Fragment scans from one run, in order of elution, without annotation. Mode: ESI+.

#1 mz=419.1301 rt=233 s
M/Z	int
338.152	1000
220.014	975
379.089	876
256.831	852
189.053	827
194.117	815
240.163	815
219.139	729
205.090	716
295.140	704
236.037	642
161.205	605
199.113	593
183.153	580
411.406	444
199.167	383

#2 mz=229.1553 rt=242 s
M/Z	int
147.016	1000
121.103	838
116.973	716
110.986	608
162.069	608
158.915	554
159.115	419
109.141	284

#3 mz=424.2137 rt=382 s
M/Z	int
344.960	1000
177.144	973
159.115	880
142.046	854
102.124	773
306.185	773
253.170	760
361.153	680
215.152	667
227.155	640
305.086	640
338.152	626
225.083	533
210.141	520
183.102	493
411.406	320

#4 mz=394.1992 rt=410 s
M/Z	int
170.073	1000
256.078	949
344.217	924
191.190	861
95.093	848
189.062	835
116.061	823
95.087	747
97.086	722
186.131	709
110.032	633
97.092	519
219.157	519
359.212	519
97.079	494
95.100	468
273.164	430
119.084	354

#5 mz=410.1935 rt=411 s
M/Z	int
271.069	1000
105.066	978
192.034	910
242.136	910
159.067	865
242.156	854
267.110	820
166.063	764
131.093	730
133.034	708
156.999	663
131.020	652
231.058	607
121.089	540
118.960	506
125.049	416
380.128	382

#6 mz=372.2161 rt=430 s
M/Z	int
166.079	1000
182.097	860
156.053	694
141.101	503
250.177	471
184.083	465
276.164	452
158.915	439
184.117	433
178.066	420
251.152	388
139.094	382
277.147	382
226.199	369
170.073	344
211.165	325
250.117	318
125.063	306

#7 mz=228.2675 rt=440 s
M/Z	int
126.938	1000
139.964	917
98.058	875
126.974	625
98.064	597
98.052	583
141.071	514
116.959	347
98.071	264
210.132	181
98.077	153
98.045	139

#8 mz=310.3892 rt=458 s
M/Z	int
270.191	1000
109.101	905
165.074	852
152.057	784
133.064	716
95.075	473
151.095	365
95.069	351
95.081	284

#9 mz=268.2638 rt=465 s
M/Z	int
107.087	1000
121.985	970
103.936	911
119.036	761
135.951	313
148.181	149

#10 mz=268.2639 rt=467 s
M/Z	int
129.889	1000
122.090	899
129.896	899
122.097	848
98.008	709
98.001	696
95.013	583
129.881	532
95.019	519
129.903	481
122.083	443
98.014	405
122.104	392
95.007	304
97.995	304
95.025	228
129.910	228
122.111	190

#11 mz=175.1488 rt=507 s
M/Z	int
95.087	1000
95.081	725
95.093	725
95.100	300
95.075	225
95.106	150

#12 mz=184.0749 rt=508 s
M/Z	int
128.949	1000
105.059	877
101.951	846
152.982	846
157.804	215

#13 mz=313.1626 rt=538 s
M/Z	int
116.054	1000
149.002	687
291.962	133

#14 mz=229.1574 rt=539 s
M/Z	int
157.094	1000
164.927	849
110.879	55

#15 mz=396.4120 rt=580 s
M/Z	int
192.017	1000
95.081	788
203.184	712
95.075	675
210.040	625
175.146	612
119.071	450
95.087	425
191.058	363
220.042	363
190.033	337
95.069	262
170.073	262

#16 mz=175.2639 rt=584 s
M/Z	int
105.046	1000

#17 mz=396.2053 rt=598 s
M/Z	int
186.148	1000
315.332	936
221.118	387
159.163	355
205.144	269
309.998	151

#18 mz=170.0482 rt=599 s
M/Z	int
103.038	1000
103.031	750
103.044	667
103.051	271
103.025	250
103.057	167

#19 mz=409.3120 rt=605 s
M/Z	int
110.112	1000
267.141	835
213.135	810
365.329	797
102.131	747
175.112	734
268.191	734
205.199	684
212.135	671
167.088	658
330.060	583
134.077	506
173.971	430
263.170	418
365.050	405
291.225	367
173.101	342
365.256	304

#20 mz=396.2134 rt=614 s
M/Z	int
124.021	1000
173.134	987
351.228	782
176.021	769
379.225	756
258.125	744
325.324	692
144.074	680
196.086	680
239.927	615
148.127	564
201.143	500
247.083	436
188.050	410

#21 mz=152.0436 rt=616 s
M/Z	int
113.571	1000
113.564	790
113.577	579
113.557	263
113.584	263

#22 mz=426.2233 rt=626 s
M/Z	int
324.305	1000
252.190	886
171.118	810
135.064	743
301.271	733
189.106	714
282.202	714
366.191	714
311.263	695
324.362	676
174.961	647
140.002	619
178.151	581
162.984	562
392.297	562
255.144	552
191.164	533
96.031	514

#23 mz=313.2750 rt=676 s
M/Z	int
185.127	1000
177.888	776
118.033	753
121.089	659
300.136	459
142.190	400

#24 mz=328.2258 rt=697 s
M/Z	int
124.063	1000
166.079	709
323.128	364
284.812	200
234.907	182

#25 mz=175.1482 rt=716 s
M/Z	int
110.859	1000

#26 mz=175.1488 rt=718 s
M/Z	int
117.076	1000
117.083	1000
117.090	484
117.069	452
117.097	226
117.104	145

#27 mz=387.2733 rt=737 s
M/Z	int
132.091	1000
97.061	936
120.949	936
220.976	859
97.067	782
158.987	731
105.072	705
169.014	705
97.054	564
139.087	551
377.236	513
200.010	474
133.093	346
97.073	333
302.264	244

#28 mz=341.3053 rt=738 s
M/Z	int
102.124	1000
172.984	815
97.036	461
97.042	415
97.029	354
227.098	338
97.048	261
191.964	261
97.023	231

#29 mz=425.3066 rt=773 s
M/Z	int
245.040	1000
102.131	951
229.045	753
162.992	729
325.335	729
165.098	679
421.255	679
149.134	654
411.406	346
324.316	333
411.380	296
227.050	271

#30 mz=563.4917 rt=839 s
M/Z	int
561.168	1000
411.380	604
411.406	453
411.484	453
151.157	396
151.056	226

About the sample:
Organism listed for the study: Fungi
Acquired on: micrOTOF
Preparation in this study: Crude extracts of fungal pure cultures analysed by UPLC-HR-ESI-MS/MS on a micrOTOF instrument.
Study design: Crude extracts of fungal strains isolated from the root endosphere of various plant species across Europe were profiled by UPLC-HR-ESI-MS/MS for chemotaxonomy. Each run is a different strain grown in pure culture, so there is no designed comparison between conditions.
Run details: setting: root endosphere of plants, Europe; material: crude extract of pure culture; method: UPLC-HR-ESI-MS/MS micrOTOF
Title: Metabolomics-based chemotaxonomy of root endophytic fungi - UPLC-HR-ESI-MS/MS dataset
Keywords: Endophytes, Fungi
MassIVE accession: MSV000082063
